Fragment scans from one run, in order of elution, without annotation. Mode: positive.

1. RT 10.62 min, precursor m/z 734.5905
399.2514 = 100
732.5772 = 63
731.5753 = 43
400.2544 = 22
306.2802 = 21
401.2654 = 18
303.2663 = 17
359.2559 = 14
676.5267 = 11
337.2721 = 11

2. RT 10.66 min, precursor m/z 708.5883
708.5895 = 100
706.5752 = 88
705.5660 = 18
401.2656 = 6
620.5415 = 4
648.5370 = 3
622.5535 = 3

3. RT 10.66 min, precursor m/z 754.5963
754.5972 = 100
751.6054 = 79
752.6050 = 60
416.3150 = 31
347.1818 = 28
476.3378 = 23
750.6029 = 12
184.0740 = 11
345.1670 = 11
182.0533 = 10

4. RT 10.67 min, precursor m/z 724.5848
724.5872 = 100
722.5722 = 22
721.5602 = 6
638.5504 = 5
603.5135 = 3
663.5370 = 3
561.5037 = 3
597.4871 = 3
347.1833 = 3
664.5469 = 2

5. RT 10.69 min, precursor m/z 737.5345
401.2665 = 100
402.2694 = 26
359.2560 = 16
737.5352 = 13
403.2786 = 11
734.5726 = 8
306.2791 = 8
735.5783 = 5
360.2601 = 4
735.5243 = 4

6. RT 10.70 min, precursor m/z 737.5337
401.2664 = 100
402.2700 = 26
359.2559 = 16
403.2793 = 10
737.5357 = 10
306.2788 = 6
734.5764 = 6
735.5754 = 4
360.2587 = 4

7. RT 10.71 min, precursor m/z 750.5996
750.6022 = 100
748.5861 = 85
747.5775 = 11
416.3166 = 8
347.1835 = 5
476.3393 = 4
392.3170 = 3
664.5672 = 3
694.5746 = 3

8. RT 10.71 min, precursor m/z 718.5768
718.5762 = 100
716.5651 = 25
715.5532 = 11
632.5395 = 6
574.4911 = 4
633.5402 = 3
570.5022 = 2
573.4920 = 1
658.5353 = 1
638.5460 = 1

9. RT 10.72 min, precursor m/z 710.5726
708.5904 = 100
348.2898 = 57
707.5792 = 32
349.2932 = 12
534.4656 = 7
573.4869 = 7
303.2688 = 5
706.5700 = 3
650.5514 = 3
535.4731 = 3

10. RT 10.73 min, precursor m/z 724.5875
724.5873 = 100
722.5710 = 20
721.5604 = 6
366.3008 = 6
638.5528 = 4
639.5524 = 2
561.5043 = 2
488.3757 = 2
578.5329 = 2
597.4893 = 1

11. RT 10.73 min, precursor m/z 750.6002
750.6021 = 100
748.5864 = 63
747.5765 = 8
416.3154 = 6
347.1824 = 6
476.3354 = 4
664.5677 = 3
392.3163 = 2
694.5790 = 2

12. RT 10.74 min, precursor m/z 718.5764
718.5769 = 100
716.5622 = 26
715.5483 = 16
632.5396 = 7
574.4929 = 3
633.5411 = 3
702.5472 = 2
716.4764 = 2
570.5037 = 2
424.3214 = 1

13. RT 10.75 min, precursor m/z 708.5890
708.5892 = 100
706.5746 = 81
705.5623 = 25
534.4663 = 6
348.2902 = 5
306.2812 = 3

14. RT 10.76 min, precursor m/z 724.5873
724.5875 = 100
722.5701 = 20
721.5569 = 7
366.3005 = 6
638.5497 = 4
639.5540 = 2
578.5291 = 2
347.1845 = 2
597.4891 = 2
561.5046 = 2

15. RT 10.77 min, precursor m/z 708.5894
708.5903 = 100
706.5737 = 82
705.5624 = 23

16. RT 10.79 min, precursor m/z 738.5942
376.3213 = 100
738.5923 = 81
736.5837 = 64
306.2794 = 40
735.5767 = 36
377.3242 = 30
337.2736 = 13
401.2657 = 12
303.2660 = 9
613.4801 = 7

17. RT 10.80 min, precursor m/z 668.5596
668.5615 = 100
666.5770 = 32
665.5609 = 13
610.5222 = 7
582.5271 = 4
611.5190 = 3
652.5403 = 3
609.4818 = 2
583.5281 = 2
95.0837 = 2

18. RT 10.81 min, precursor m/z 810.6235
810.6231 = 100
808.6072 = 25
532.3637 = 13
472.3426 = 13
533.3661 = 4
473.3461 = 4
430.3326 = 4
474.3229 = 3
750.6004 = 3
490.3538 = 3

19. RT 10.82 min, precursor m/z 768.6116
768.6111 = 100
766.5974 = 98
490.3535 = 14
430.3328 = 11
765.5854 = 8
491.3562 = 6
448.3428 = 6
706.5761 = 4
492.3342 = 3
710.5761 = 3

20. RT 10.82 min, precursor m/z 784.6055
784.6092 = 100
782.5924 = 77
184.0737 = 27
781.5704 = 16
615.4615 = 9
506.3466 = 7
277.1787 = 6
532.3628 = 5
764.5780 = 5
384.2902 = 5

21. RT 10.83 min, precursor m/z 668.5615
668.5602 = 100
666.5778 = 33
665.5583 = 10
610.5161 = 5
611.5219 = 3
95.0868 = 3
279.2679 = 3
652.5339 = 2
107.0846 = 2
582.5248 = 2

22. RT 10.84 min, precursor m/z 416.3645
151.0751 = 100
150.0675 = 32
416.3648 = 31
191.1071 = 23
152.0788 = 15
122.0728 = 6
177.0913 = 5
164.0813 = 4
205.1232 = 4
163.0771 = 4

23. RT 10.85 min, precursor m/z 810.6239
810.6238 = 100
808.6077 = 22
532.3625 = 13
472.3435 = 11
533.3661 = 4
430.3328 = 4
473.3437 = 3
750.6054 = 3
474.3238 = 3
490.3515 = 2

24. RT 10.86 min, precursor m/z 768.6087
768.6115 = 100
766.5977 = 75
490.3511 = 13
765.5843 = 10
430.3312 = 8
448.3420 = 5
705.5631 = 4
491.3545 = 4
706.5768 = 3
432.3124 = 3

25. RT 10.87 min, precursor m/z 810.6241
810.6243 = 100
808.6093 = 18
532.3627 = 12
472.3426 = 12
533.3674 = 5
430.3319 = 4
473.3471 = 4
750.6030 = 3
490.3546 = 2
474.3260 = 2

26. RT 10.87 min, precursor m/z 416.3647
151.0756 = 100
416.3648 = 40
150.0667 = 36
191.1064 = 22
152.0804 = 16
177.0927 = 7
192.1114 = 6
123.0779 = 3
205.1228 = 3

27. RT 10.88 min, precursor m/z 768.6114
768.6126 = 100
766.5978 = 72
490.3531 = 13
430.3334 = 10
765.5857 = 10
448.3432 = 4
491.3570 = 4
706.5761 = 3
432.3127 = 3
458.3264 = 3

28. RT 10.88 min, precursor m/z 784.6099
784.6067 = 100
782.5927 = 79
781.5752 = 21
184.0736 = 17
657.4684 = 13
277.1807 = 9
615.4604 = 8
445.2896 = 8
532.3638 = 7
722.5737 = 6

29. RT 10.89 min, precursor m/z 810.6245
810.6241 = 100
808.6085 = 15
532.3644 = 14
472.3426 = 13
533.3677 = 5
430.3322 = 5
473.3456 = 4
750.6050 = 3
490.3527 = 3
431.3353 = 1

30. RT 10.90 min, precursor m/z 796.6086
796.6092 = 100
458.3275 = 26
518.3485 = 16
416.3162 = 9
736.5893 = 9
794.5984 = 9
587.5190 = 9
459.3308 = 9
519.3514 = 6
737.5908 = 4

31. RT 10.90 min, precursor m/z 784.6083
784.6074 = 100
782.5917 = 79
781.5653 = 21
184.0729 = 16
722.5737 = 13
657.4734 = 10
615.4616 = 7
445.2948 = 6
724.5847 = 6
444.3185 = 5

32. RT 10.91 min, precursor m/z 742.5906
742.5851 = 100
740.5806 = 57
739.5555 = 38
306.2800 = 28
307.2814 = 8
337.2727 = 8
362.3030 = 6
639.5333 = 4
738.6064 = 4
679.5392 = 4

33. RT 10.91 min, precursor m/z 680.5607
678.5560 = 100
680.5620 = 64
677.5615 = 11
592.5439 = 10
620.5054 = 5
593.5494 = 4
402.3024 = 4
399.2512 = 4
662.5518 = 3

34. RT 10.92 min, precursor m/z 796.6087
796.6090 = 100
458.3273 = 31
518.3483 = 19
587.5200 = 12
416.3167 = 12
794.5984 = 10
459.3297 = 10
736.5877 = 9
588.5240 = 6
519.3516 = 6

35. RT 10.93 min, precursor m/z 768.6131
768.6139 = 100
766.5981 = 50
490.3536 = 13
765.5856 = 12
430.3324 = 9
491.3563 = 4
448.3420 = 4
432.3124 = 4
431.3360 = 3
458.3289 = 3

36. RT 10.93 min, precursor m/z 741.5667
741.5682 = 100
738.5643 = 56
739.5588 = 47
306.2796 = 38
362.3050 = 8
337.2765 = 8
307.2826 = 8
678.5432 = 7
722.5750 = 6
681.5464 = 5

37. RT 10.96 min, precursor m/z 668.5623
668.5614 = 100
666.5788 = 35
309.2400 = 18
665.5702 = 13
303.2682 = 11
611.5026 = 9
612.5081 = 4
582.5291 = 3
304.2663 = 3
357.2428 = 2

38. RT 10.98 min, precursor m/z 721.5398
721.5395 = 100
718.5765 = 55
719.5799 = 29
719.5302 = 18
661.5182 = 6
662.5277 = 4
660.5323 = 4
632.5408 = 3
619.5071 = 2
488.3755 = 2

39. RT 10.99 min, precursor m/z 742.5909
742.5956 = 100
740.5803 = 59
739.5594 = 33
306.2788 = 25
599.5015 = 9
362.3035 = 7
307.2839 = 7
403.2806 = 5
337.2701 = 5
600.5105 = 5

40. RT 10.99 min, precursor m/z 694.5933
692.5663 = 100
691.5726 = 35
636.5312 = 25
674.5534 = 18
417.2614 = 14
362.3040 = 12
676.5439 = 12
678.5487 = 10
637.5383 = 10
635.5200 = 8

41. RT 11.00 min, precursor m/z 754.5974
754.5977 = 100
751.6042 = 58
752.6050 = 32
416.3164 = 25
476.3371 = 17
694.5752 = 15
392.3167 = 11
750.6009 = 10
184.0739 = 7
417.3196 = 7

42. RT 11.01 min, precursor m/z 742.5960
742.5953 = 100
740.5782 = 51
306.2775 = 36
739.5632 = 29
401.2649 = 22
599.5023 = 10
307.2835 = 7
362.3057 = 6
377.3212 = 6
402.2719 = 6

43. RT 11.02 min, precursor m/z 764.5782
762.5895 = 100
401.2653 = 81
490.3539 = 69
761.6045 = 54
430.3314 = 53
703.5310 = 38
589.4456 = 25
277.1773 = 24
708.5940 = 22
704.5487 = 21

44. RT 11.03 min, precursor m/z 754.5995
754.5981 = 100
751.6060 = 39
392.3161 = 36
694.5771 = 26
416.3162 = 24
752.6047 = 23
476.3383 = 15
417.3190 = 8
750.5983 = 8
393.3201 = 8

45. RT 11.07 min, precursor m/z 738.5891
736.5849 = 100
306.2814 = 42
735.5901 = 33
376.3216 = 25
401.2703 = 24
599.5090 = 21
675.5516 = 18
678.5577 = 18
676.5630 = 15
720.5552 = 12

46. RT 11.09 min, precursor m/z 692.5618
674.5515 = 100
675.5561 = 61
692.5682 = 35
690.5726 = 29
676.5458 = 17
689.5645 = 13
534.4645 = 7
677.5573 = 6
442.3332 = 5
678.5450 = 5

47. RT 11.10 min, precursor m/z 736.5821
736.5858 = 100
676.5657 = 68
734.5787 = 47
677.5688 = 29
733.5917 = 25
678.5490 = 15
674.5514 = 14
306.2803 = 13
679.5419 = 7
675.5549 = 7

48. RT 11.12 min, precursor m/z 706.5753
706.5774 = 100
704.5586 = 30
472.3389 = 10
703.5400 = 6
388.3161 = 5
473.3465 = 4
690.5808 = 4
650.5515 = 2
303.2679 = 2
430.2969 = 2

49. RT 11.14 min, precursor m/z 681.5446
681.5428 = 100
678.5486 = 21
403.2815 = 19
679.5508 = 15
404.2850 = 5
167.0701 = 4
125.0596 = 3
618.5219 = 1
303.2707 = 1
592.5446 = 1

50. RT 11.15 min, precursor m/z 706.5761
706.5756 = 100
704.5584 = 27
472.3434 = 11
388.3209 = 6
703.5487 = 6
303.2684 = 5
690.5792 = 3
456.3096 = 3
688.5667 = 3
473.3497 = 3

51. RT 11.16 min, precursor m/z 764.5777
764.5729 = 100
762.5994 = 44
401.2660 = 17
490.3524 = 17
430.3313 = 13
761.5965 = 13
703.5306 = 10
761.5452 = 10
705.5579 = 8
704.5558 = 8

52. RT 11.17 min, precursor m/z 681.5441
681.5443 = 100
678.5460 = 26
403.2819 = 22
679.5490 = 15
404.2864 = 6
303.2664 = 3
147.1157 = 2
622.5484 = 1
145.1022 = 1
662.5546 = 1

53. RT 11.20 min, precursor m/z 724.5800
721.5381 = 100
724.5800 = 86
722.5461 = 67
445.2916 = 31
446.2961 = 10
448.3439 = 7
662.5486 = 7
359.2546 = 6
663.5505 = 4
599.5056 = 4

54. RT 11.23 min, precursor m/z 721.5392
721.5400 = 100
718.5701 = 30
445.2928 = 19
719.5717 = 18
662.5501 = 16
663.5519 = 7
446.2961 = 7
359.2578 = 4
664.5533 = 4
488.3363 = 3

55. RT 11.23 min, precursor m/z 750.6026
750.6016 = 100
748.5861 = 36
747.5710 = 11
416.3154 = 10
688.5629 = 6
476.3394 = 6
660.5671 = 4
694.5753 = 3
585.5068 = 2
690.5613 = 2

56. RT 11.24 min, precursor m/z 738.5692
738.5697 = 100
736.5833 = 97
358.2737 = 70
676.5647 = 62
400.2850 = 61
735.5729 = 39
599.5035 = 35
306.2784 = 25
677.5692 = 24
534.4664 = 24

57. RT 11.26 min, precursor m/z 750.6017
750.6013 = 100
688.5664 = 44
748.5859 = 36
689.5691 = 25
660.5717 = 22
661.5738 = 12
747.5706 = 11
416.3154 = 8
690.5758 = 8
476.3400 = 5

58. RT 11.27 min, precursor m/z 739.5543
739.5488 = 100
676.5667 = 44
736.5875 = 27
677.5690 = 25
737.5828 = 18
679.5271 = 9
599.5034 = 9
306.2788 = 7
377.2665 = 6
648.5715 = 6

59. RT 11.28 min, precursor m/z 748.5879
688.5662 = 100
689.5696 = 60
660.5709 = 50
748.5852 = 29
661.5745 = 27
746.5699 = 15
690.5736 = 14
745.5463 = 9
662.5776 = 6
440.3499 = 5

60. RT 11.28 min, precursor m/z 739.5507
739.5484 = 100
676.5660 = 34
677.5682 = 20
736.5840 = 17
737.5802 = 12
737.5475 = 11
679.5287 = 11
377.2669 = 8
648.5702 = 6
306.2787 = 5

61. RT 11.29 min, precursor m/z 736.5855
676.5649 = 100
736.5839 = 59
677.5693 = 53
734.5820 = 37
679.5290 = 25
733.5889 = 18
377.2668 = 18
648.5707 = 14
678.5664 = 14
680.5303 = 9

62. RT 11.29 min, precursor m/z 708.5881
706.5754 = 100
708.5905 = 98
705.5602 = 12
472.3433 = 12
650.5470 = 5
690.5786 = 5
388.3203 = 4
277.2512 = 4
473.3463 = 4
609.4888 = 4

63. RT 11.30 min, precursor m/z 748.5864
688.5656 = 100
660.5718 = 63
748.5858 = 58
689.5696 = 57
746.5670 = 40
745.5438 = 33
661.5764 = 32
690.5753 = 16
440.3513 = 7
662.5769 = 7

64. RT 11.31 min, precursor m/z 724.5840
724.5839 = 100
722.5660 = 64
721.5403 = 47
662.5483 = 11
599.5043 = 8
663.5497 = 7
664.5645 = 6
448.3400 = 6
386.3066 = 5
388.3207 = 5

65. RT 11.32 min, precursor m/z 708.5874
708.5903 = 100
706.5759 = 86
705.5618 = 11
472.3440 = 8
690.5778 = 4
388.3217 = 4
650.5483 = 3
609.4834 = 3
648.5403 = 3

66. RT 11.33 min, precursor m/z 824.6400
824.6389 = 100
486.3573 = 20
546.3803 = 13
822.6255 = 7
764.6179 = 7
487.3596 = 6
444.3468 = 6
547.3840 = 5
765.6210 = 4
821.6337 = 4

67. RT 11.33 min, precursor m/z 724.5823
724.5787 = 100
722.5691 = 53
721.5490 = 22
663.5350 = 7
664.5596 = 6
448.3438 = 6
599.4995 = 6
386.3056 = 6
662.5497 = 5
388.3211 = 4

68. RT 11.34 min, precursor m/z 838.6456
838.6460 = 100
836.6376 = 16
500.3739 = 10
560.3941 = 7
835.6221 = 6
778.6335 = 5
501.3752 = 4
776.6191 = 4
458.3644 = 4
561.3973 = 3

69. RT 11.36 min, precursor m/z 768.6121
768.6132 = 100
766.5948 = 63
765.5665 = 34
430.3319 = 9
490.3539 = 8
708.5949 = 4
403.2847 = 4
470.3658 = 4
706.5706 = 3
491.3543 = 3

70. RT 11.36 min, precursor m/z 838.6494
838.6491 = 100
836.6368 = 16
500.3753 = 11
560.3958 = 9
501.3771 = 5
778.6340 = 4
835.6281 = 4
694.5784 = 4
776.6193 = 3
561.4004 = 3

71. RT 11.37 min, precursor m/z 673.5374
673.5381 = 100
670.5592 = 9
671.5447 = 5
613.5197 = 2
311.2624 = 1
356.2934 = 1
654.5361 = 1
295.2671 = 1
612.5266 = 1
614.5172 = 1

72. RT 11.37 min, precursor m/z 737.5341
737.5349 = 100
734.5956 = 49
735.5998 = 31
674.5517 = 17
675.5544 = 12
599.5045 = 10
306.2798 = 9
677.5175 = 8
676.5587 = 8
679.5321 = 7

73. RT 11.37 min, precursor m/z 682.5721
682.5745 = 100
680.5612 = 90
679.5583 = 25
321.2783 = 24
626.5317 = 6
303.2686 = 6
620.5422 = 6
322.2803 = 5
622.5291 = 4
362.3056 = 4

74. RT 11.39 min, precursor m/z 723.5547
723.5545 = 100
445.2935 = 18
361.2713 = 5
720.5584 = 5
446.2975 = 5
721.5524 = 4
663.5373 = 1
362.2766 = 1
662.5480 = 1
664.5593 = 1

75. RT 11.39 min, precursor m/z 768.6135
768.6125 = 100
766.5952 = 65
765.5601 = 55
430.3327 = 9
490.3543 = 7
764.5526 = 7
708.5914 = 5
470.3648 = 4
705.5380 = 3
530.3845 = 3

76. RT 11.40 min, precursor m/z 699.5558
699.5539 = 100
696.5643 = 11
697.5479 = 9
321.2794 = 6
303.2686 = 2
639.5324 = 2
573.4865 = 2
337.2703 = 2
358.2762 = 2
638.5499 = 2

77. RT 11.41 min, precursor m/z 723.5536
723.5536 = 100
445.2926 = 18
361.2701 = 6
446.2969 = 5
720.5594 = 5
721.5580 = 4
663.5348 = 1
362.2734 = 1
664.5497 = 1
662.5515 = 1

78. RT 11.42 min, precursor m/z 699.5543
699.5542 = 100
696.5787 = 6
697.5490 = 5
337.2716 = 3
321.2787 = 2
303.2674 = 2
573.4882 = 1
639.5391 = 1
640.5496 = 1
636.5332 = 1

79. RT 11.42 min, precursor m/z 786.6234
786.6211 = 100
784.6075 = 71
783.5819 = 47
783.6194 = 35
782.6235 = 13
301.2516 = 11
508.3647 = 11
532.3644 = 7
184.0746 = 7
444.3483 = 7

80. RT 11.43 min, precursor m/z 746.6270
743.6022 = 100
744.6075 = 70
303.2697 = 19
321.2782 = 16
742.5994 = 15
690.5674 = 7
304.2696 = 6
685.5201 = 6
688.5681 = 5
322.2782 = 5

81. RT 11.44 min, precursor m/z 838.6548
838.6540 = 100
500.3731 = 18
560.3937 = 12
836.6381 = 8
501.3788 = 6
778.6371 = 6
458.3614 = 5
561.3972 = 4
386.3050 = 3
518.3874 = 2

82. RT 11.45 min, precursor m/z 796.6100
796.6136 = 100
794.6187 = 54
793.6144 = 36
458.3258 = 21
518.3466 = 14
792.6114 = 14
736.5901 = 9
416.3133 = 8
498.3452 = 6
459.3320 = 6

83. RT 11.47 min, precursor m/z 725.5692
725.5693 = 100
723.5563 = 4
722.5726 = 3
363.2867 = 3
665.5522 = 2
666.5537 = 1
662.5491 = 1
599.5024 = 1
364.2905 = 1
448.3448 = 1

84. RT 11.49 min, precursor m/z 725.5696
725.5697 = 100
723.5591 = 6
722.5709 = 5
363.2871 = 3
665.5522 = 2
662.5497 = 1
599.5011 = 1
664.5674 = 1
364.2910 = 1
663.5522 = 1

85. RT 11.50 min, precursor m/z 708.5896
706.5759 = 100
708.5911 = 91
705.5667 = 12
472.3440 = 7
646.5472 = 6
388.3239 = 4
690.5776 = 4
473.3458 = 4
648.5571 = 3

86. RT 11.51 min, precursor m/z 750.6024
750.5999 = 100
748.5852 = 30
747.5555 = 15
303.2672 = 10
688.5607 = 4
690.5698 = 3
687.5437 = 3
304.2724 = 3
470.3277 = 2
647.5540 = 2

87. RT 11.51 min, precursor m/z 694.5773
694.5770 = 100
692.5815 = 30
691.5831 = 28
388.3234 = 10
664.5712 = 6
558.4904 = 5
676.5621 = 4
414.3276 = 4
376.3237 = 4
637.5312 = 4

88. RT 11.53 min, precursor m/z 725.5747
725.5738 = 100
723.5560 = 70
722.5680 = 47
599.5079 = 10
662.5551 = 9
663.5536 = 8
664.5626 = 7
665.5587 = 6
362.3026 = 5
448.3412 = 5

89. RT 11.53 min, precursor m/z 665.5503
662.5511 = 100
663.5516 = 51
345.2803 = 29
327.2695 = 19
303.2640 = 17
387.2901 = 14
386.3056 = 9
606.5220 = 9
605.5425 = 9
317.2799 = 9

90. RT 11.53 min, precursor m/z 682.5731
682.5756 = 100
680.5614 = 57
679.5516 = 13
472.3308 = 8
680.4869 = 6
626.5145 = 5
135.1187 = 4
109.1026 = 4
95.0499 = 4
346.2698 = 4

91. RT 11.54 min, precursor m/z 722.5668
720.5592 = 100
722.5687 = 82
719.5833 = 22
662.5461 = 15
660.5311 = 14
664.5610 = 13
663.5407 = 11
362.3000 = 10
665.5534 = 9
599.4977 = 9

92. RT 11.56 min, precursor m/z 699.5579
699.5526 = 100
697.5411 = 37
696.5624 = 17
571.4705 = 10
445.2928 = 8
572.4747 = 5
237.2174 = 4
95.0865 = 3
678.5457 = 3
430.3276 = 3

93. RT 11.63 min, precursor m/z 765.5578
765.5620 = 100
403.2788 = 12
597.4924 = 6
598.4871 = 5
404.2844 = 5
762.6141 = 4
705.5432 = 4

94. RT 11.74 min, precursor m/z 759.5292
573.4881 = 100
574.4914 = 40
575.4953 = 11
756.6110 = 10
101.0722 = 8
571.4708 = 8
263.2389 = 7
757.6208 = 6
337.2742 = 5
311.2549 = 4

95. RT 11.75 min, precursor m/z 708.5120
607.3913 = 100
663.4535 = 87
551.3279 = 78
495.2640 = 58
664.4562 = 47
608.3928 = 43
552.3307 = 36
496.2670 = 22
706.5765 = 19
705.5514 = 10

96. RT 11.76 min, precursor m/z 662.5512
495.2659 = 100
551.3278 = 89
607.3909 = 55
662.5499 = 33
552.3324 = 32
496.2696 = 31
439.2022 = 28
608.3935 = 21
440.2068 = 7
383.1400 = 6

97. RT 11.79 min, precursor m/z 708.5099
607.3898 = 100
663.4525 = 96
551.3293 = 87
495.2679 = 62
664.4558 = 43
608.3949 = 40
552.3309 = 38
496.2692 = 23
706.5720 = 16
705.5494 = 12

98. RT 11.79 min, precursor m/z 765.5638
765.5634 = 100
101.0709 = 41
599.5023 = 17
403.2809 = 12
762.6048 = 8
763.6125 = 4
490.3550 = 4
763.5417 = 4
704.5505 = 4
430.3298 = 4

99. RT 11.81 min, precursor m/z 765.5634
765.5669 = 100
599.5042 = 61
101.0714 = 21
762.6058 = 18
337.2747 = 15
763.6039 = 12
704.5588 = 11
403.2814 = 10
600.5023 = 10
490.3539 = 10

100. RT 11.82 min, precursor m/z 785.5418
599.5035 = 100
600.5076 = 42
601.5084 = 10
263.2365 = 7
782.6259 = 6
337.2730 = 6
183.0394 = 6
783.6218 = 5
124.0841 = 4
573.4875 = 3

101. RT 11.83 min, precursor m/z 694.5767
694.5781 = 100
634.5549 = 95
573.4878 = 77
635.5594 = 39
692.5876 = 14
691.5928 = 10
636.5594 = 7
569.4532 = 6
148.9963 = 6
306.2776 = 6

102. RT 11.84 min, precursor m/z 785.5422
599.5032 = 100
600.5071 = 43
601.5094 = 12
263.2365 = 9
337.2742 = 9
782.6276 = 8
183.0400 = 6
783.6285 = 5
783.5853 = 4

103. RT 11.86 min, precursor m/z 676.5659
676.5656 = 100
396.3268 = 10
674.5847 = 6
414.3388 = 4
397.3312 = 4
547.4734 = 2
658.5540 = 2
415.3418 = 1
400.3225 = 1
673.5644 = 1

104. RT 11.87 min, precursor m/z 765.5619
599.5034 = 100
765.5699 = 52
762.6204 = 23
337.2738 = 21
763.6054 = 17
490.3473 = 13
706.5695 = 11
763.5562 = 10
708.5823 = 10
183.0420 = 9

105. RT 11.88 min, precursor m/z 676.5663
676.5662 = 100
396.3272 = 17
397.3310 = 5
414.3370 = 5
674.5822 = 4
658.5523 = 2
415.3443 = 2
176.1082 = 1
659.5538 = 1
400.3217 = 1

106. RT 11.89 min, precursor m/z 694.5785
573.4886 = 100
694.5773 = 52
692.5757 = 29
634.5587 = 26
691.5917 = 18
574.4926 = 12
635.5579 = 12
121.1002 = 9
632.5401 = 8
149.1334 = 7

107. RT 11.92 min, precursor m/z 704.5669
701.5688 = 100
702.5724 = 49
704.5623 = 22
575.4933 = 9
339.2846 = 3

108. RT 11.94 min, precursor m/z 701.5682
701.5700 = 100
573.4877 = 33
574.4924 = 12
698.5767 = 4
135.1166 = 3
313.2744 = 3
575.4922 = 3
239.2385 = 3
261.2214 = 2
699.5677 = 2

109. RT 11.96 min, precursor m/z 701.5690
701.5707 = 100
573.4874 = 26
574.4932 = 10
698.5743 = 4
313.2740 = 2
239.2373 = 2
575.4943 = 2
261.2196 = 2
183.0403 = 2
699.5616 = 2

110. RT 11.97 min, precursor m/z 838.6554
838.6542 = 100
560.3954 = 11
500.3748 = 11
836.6423 = 8
575.5057 = 5
501.3730 = 5
561.3949 = 5
778.6410 = 4
458.3582 = 4
576.5116 = 4

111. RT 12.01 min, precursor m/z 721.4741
599.5037 = 100
600.5056 = 26
148.9959 = 16
721.4706 = 14
337.2744 = 10
263.2383 = 8
595.4667 = 6
596.4719 = 5
245.2260 = 5
147.1213 = 5

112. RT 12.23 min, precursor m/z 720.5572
148.9974 = 100
597.4857 = 64
575.5036 = 55
598.4875 = 19
549.4866 = 18
576.5071 = 15
469.2708 = 10
550.4887 = 8
441.2378 = 6
599.4968 = 6

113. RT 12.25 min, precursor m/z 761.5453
575.5024 = 100
576.5069 = 42
577.5130 = 11
183.0409 = 7
237.2214 = 5
265.2530 = 4
549.4837 = 3
759.6057 = 3
758.6117 = 3

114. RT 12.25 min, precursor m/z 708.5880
708.5895 = 100
706.5762 = 45
648.5718 = 15
705.5640 = 12
646.5506 = 8
647.5502 = 6
649.5771 = 4
368.2968 = 3
428.3203 = 3
650.5729 = 3

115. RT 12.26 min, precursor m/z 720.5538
148.9974 = 100
597.4841 = 59
575.5034 = 56
598.4879 = 20
549.4871 = 18
576.5072 = 17
550.4908 = 7
469.2666 = 6
441.2392 = 6
167.0081 = 5

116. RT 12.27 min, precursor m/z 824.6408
824.6389 = 100
546.3787 = 41
486.3561 = 21
764.6174 = 19
547.3785 = 15
487.3589 = 9
765.6219 = 7
444.3511 = 7
124.0868 = 6
796.6434 = 6

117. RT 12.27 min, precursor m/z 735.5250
549.4870 = 100
550.4883 = 42
732.5904 = 17
733.5956 = 10
237.2204 = 7
183.0418 = 6
551.4960 = 6
239.2375 = 5
279.2669 = 4
673.5812 = 4

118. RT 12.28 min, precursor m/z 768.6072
768.6089 = 100
766.5941 = 28
765.5670 = 19
195.0034 = 15
490.3492 = 14
708.5967 = 13
663.5323 = 11
601.5223 = 9
709.5891 = 8
470.3637 = 7

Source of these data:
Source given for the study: food metagenome
MS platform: maXis
Method: dilution 1x
Material: avocado
Study: GFOP - subsets - Qemistree
Accession: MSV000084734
